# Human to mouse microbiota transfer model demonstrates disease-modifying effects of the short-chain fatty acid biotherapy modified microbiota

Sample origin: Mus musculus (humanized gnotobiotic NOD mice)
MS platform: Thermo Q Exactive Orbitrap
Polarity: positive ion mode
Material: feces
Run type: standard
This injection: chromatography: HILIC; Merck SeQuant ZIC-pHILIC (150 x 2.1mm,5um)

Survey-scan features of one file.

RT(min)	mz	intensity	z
14.43	379.2377	1.0e5	-
14.43	157.0976	9.6e4	-
14.43	312.8824	9.0e4	-
14.43	332.2583	8.7e4	-
14.45	212.1122	3.1e5	-
14.45	169.0476	1.5e5	-
14.45	302.5653	1.4e5	3
14.45	115.1232	8.2e4	-
14.46	352.8763	2.0e5	-
14.46	120.0657	1.5e5	-
14.46	240.1429	8.1e4	-
14.48	348.2570	8.0e4	-
14.50	212.0566	2.9e5	-
14.50	340.2942	2.1e5	-
14.50	340.1805	2.1e5	-
14.50	88.0756	2.1e5	-
14.50	626.8306	9.0e4	-
14.50	171.1208	7.5e4	-
14.50	580.7682	7.5e4	-
14.51	340.1922	1.8e5	-
14.51	453.4103	1.4e5	-
14.51	227.1994	1.3e5	-
14.51	458.8307	1.2e5	-
14.51	163.1332	1.1e5	-
14.51	228.9014	9.5e4	-
14.51	211.1809	9.2e4	-
14.51	235.6893	8.9e4	-
14.51	227.1392	8.9e4	-
14.51	188.9419	7.9e4	-
14.51	462.8513	7.7e4	-
14.51	186.0529	7.6e4	-
14.53	244.2020	3.4e5	-
14.53	184.1452	1.0e5	-
14.53	652.7591	9.2e4	-
14.54	217.1298	2.4e5	-
14.54	326.8527	1.0e5	-
14.56	490.8047	9.4e4	-
14.58	132.0770	3.1e5	-
14.58	340.2033	1.6e5	-
14.58	413.7913	1.5e5	-
